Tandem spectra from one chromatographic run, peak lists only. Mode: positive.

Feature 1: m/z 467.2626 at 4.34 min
<pre>
467.262 / 100
465.242 / 59
251.123 / 25
265.137 / 20
99.045 / 20
167.108 / 18
127.077 / 17
429.259 / 15
324.197 / 15
125.094 / 14
</pre>

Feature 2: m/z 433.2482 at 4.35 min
<pre>
415.227 / 100
227.122 / 81
245.133 / 64
397.220 / 34
416.229 / 22
433.254 / 21
125.093 / 13
189.107 / 12
228.131 / 11
229.132 / 8
</pre>

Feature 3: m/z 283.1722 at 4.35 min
<pre>
107.051 / 100
283.169 / 59
189.128 / 27
243.234 / 7
109.059 / 5
100.086 / 4
147.083 / 4
223.083 / 4
121.065 / 4
151.104 / 4
</pre>

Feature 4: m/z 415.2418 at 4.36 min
<pre>
227.112 / 100
227.142 / 69
189.127 / 69
125.097 / 68
381.266 / 65
171.123 / 60
258.172 / 59
263.088 / 55
303.091 / 54
97.108 / 52
</pre>

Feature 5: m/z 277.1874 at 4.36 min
<pre>
259.173 / 100
243.157 / 10
260.177 / 10
215.150 / 8
201.148 / 6
95.079 / 5
117.070 / 5
159.082 / 5
203.088 / 5
95.090 / 5
</pre>

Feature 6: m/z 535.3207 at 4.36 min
<pre>
535.315 / 100
533.284 / 31
533.336 / 24
309.162 / 14
505.306 / 12
335.192 / 10
356.346 / 10
251.137 / 10
245.139 / 10
489.297 / 9
</pre>

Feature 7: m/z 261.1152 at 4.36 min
<pre>
261.113 / 100
217.155 / 18
215.120 / 16
243.171 / 14
243.187 / 13
159.119 / 12
215.144 / 11
243.128 / 11
140.113 / 11
177.147 / 11
</pre>

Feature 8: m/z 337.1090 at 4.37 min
<pre>
337.110 / 100
335.220 / 25
335.182 / 25
319.220 / 18
177.103 / 12
301.195 / 11
175.099 / 10
201.174 / 10
295.180 / 10
209.169 / 10
</pre>

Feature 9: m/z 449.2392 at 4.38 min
<pre>
447.229 / 100
447.266 / 73
415.241 / 67
431.240 / 61
335.197 / 53
263.156 / 47
331.177 / 44
447.191 / 43
207.096 / 43
225.108 / 41
</pre>

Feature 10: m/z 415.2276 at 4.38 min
<pre>
167.065 / 100
223.146 / 66
265.149 / 65
181.058 / 58
345.109 / 54
166.075 / 50
263.192 / 47
193.138 / 47
195.121 / 46
193.107 / 45
</pre>

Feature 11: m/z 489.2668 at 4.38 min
<pre>
227.129 / 100
245.130 / 89
191.107 / 74
471.260 / 71
189.094 / 54
487.288 / 52
471.221 / 45
181.122 / 45
392.235 / 41
487.234 / 40
</pre>

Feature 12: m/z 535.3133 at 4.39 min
<pre>
535.321 / 100
533.257 / 55
533.291 / 45
499.357 / 23
281.135 / 23
309.170 / 21
161.055 / 19
533.378 / 19
125.059 / 19
319.094 / 18
</pre>

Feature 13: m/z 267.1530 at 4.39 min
<pre>
207.005 / 100
101.068 / 96
251.096 / 96
115.057 / 89
125.061 / 81
111.089 / 76
249.143 / 76
231.189 / 75
207.150 / 74
186.017 / 69
</pre>

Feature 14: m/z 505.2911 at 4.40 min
<pre>
503.295 / 100
221.133 / 27
502.283 / 27
159.081 / 24
487.233 / 23
319.188 / 22
141.089 / 22
466.259 / 21
147.042 / 20
275.112 / 20
</pre>

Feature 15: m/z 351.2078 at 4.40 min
<pre>
165.069 / 100
201.151 / 100
247.118 / 96
97.060 / 95
231.146 / 91
332.180 / 91
167.121 / 86
177.181 / 82
349.217 / 80
292.138 / 78
</pre>

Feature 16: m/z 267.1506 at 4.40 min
<pre>
95.095 / 100
147.093 / 90
249.178 / 87
123.118 / 77
205.063 / 77
143.097 / 72
181.148 / 66
249.196 / 65
252.160 / 63
125.127 / 51
</pre>

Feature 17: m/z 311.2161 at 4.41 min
<pre>
311.213 / 100
293.203 / 90
277.204 / 45
189.107 / 31
275.211 / 24
175.138 / 24
97.102 / 22
293.158 / 22
309.162 / 21
145.086 / 20
</pre>

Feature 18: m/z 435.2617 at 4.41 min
<pre>
433.234 / 100
433.257 / 99
317.174 / 68
313.141 / 41
333.163 / 37
183.119 / 33
85.056 / 33
278.175 / 32
149.118 / 31
167.116 / 30
</pre>

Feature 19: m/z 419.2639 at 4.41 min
<pre>
419.267 / 100
417.125 / 28
417.221 / 23
235.084 / 23
189.094 / 21
107.080 / 20
385.122 / 20
400.225 / 20
403.254 / 20
382.220 / 19
</pre>

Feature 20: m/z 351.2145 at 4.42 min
<pre>
349.181 / 100
209.159 / 64
299.112 / 63
333.188 / 60
250.133 / 55
95.100 / 52
99.074 / 52
219.100 / 47
261.133 / 45
335.214 / 45
</pre>

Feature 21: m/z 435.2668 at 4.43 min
<pre>
435.263 / 100
433.272 / 59
433.229 / 44
433.313 / 17
417.222 / 16
181.056 / 15
417.279 / 14
307.206 / 14
201.102 / 14
419.261 / 14
</pre>

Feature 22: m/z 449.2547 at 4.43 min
<pre>
447.224 / 100
165.068 / 59
431.150 / 55
249.147 / 53
335.142 / 52
365.199 / 50
433.274 / 49
279.184 / 48
279.159 / 46
447.183 / 45
</pre>

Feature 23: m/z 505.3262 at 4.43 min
<pre>
505.327 / 100
503.258 / 24
503.310 / 21
247.157 / 19
469.280 / 19
215.115 / 17
163.075 / 15
488.324 / 14
277.157 / 14
389.246 / 13
</pre>

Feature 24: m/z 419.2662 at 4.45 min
<pre>
417.240 / 100
189.110 / 73
359.224 / 68
249.144 / 63
153.057 / 62
173.130 / 62
231.159 / 60
402.241 / 60
151.070 / 59
166.091 / 57
</pre>

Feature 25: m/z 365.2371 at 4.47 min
<pre>
347.226 / 100
273.191 / 73
348.230 / 32
365.232 / 22
274.186 / 22
347.175 / 21
167.072 / 17
363.228 / 15
273.141 / 10
245.194 / 9
</pre>

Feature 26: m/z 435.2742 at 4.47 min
<pre>
435.279 / 100
433.261 / 35
211.147 / 11
177.068 / 8
401.283 / 8
335.194 / 7
419.248 / 7
319.160 / 7
167.101 / 7
419.227 / 6
</pre>

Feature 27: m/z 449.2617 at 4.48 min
<pre>
449.259 / 100
447.241 / 43
447.267 / 32
221.155 / 15
119.094 / 15
415.257 / 13
351.226 / 13
431.268 / 13
185.062 / 13
175.117 / 13
</pre>

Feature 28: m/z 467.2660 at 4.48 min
<pre>
465.240 / 100
467.259 / 66
123.041 / 25
99.041 / 24
465.201 / 22
465.293 / 22
265.175 / 21
464.303 / 19
132.104 / 19
151.117 / 19
</pre>

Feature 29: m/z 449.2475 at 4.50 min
<pre>
449.254 / 100
447.238 / 21
233.099 / 17
219.136 / 16
447.294 / 15
307.189 / 15
259.149 / 14
447.180 / 12
188.115 / 12
298.261 / 11
</pre>

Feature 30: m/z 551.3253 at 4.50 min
<pre>
549.279 / 100
549.341 / 99
549.380 / 92
184.062 / 50
275.137 / 49
143.104 / 48
265.147 / 48
291.193 / 47
247.161 / 44
433.306 / 39
</pre>

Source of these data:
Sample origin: Homo sapiens
MS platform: maXis
Preparation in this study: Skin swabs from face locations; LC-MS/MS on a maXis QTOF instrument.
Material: facial skin swab
Time: day 1, 8 hours after first use
Treatment: Colgate facial cleanser
Dataset: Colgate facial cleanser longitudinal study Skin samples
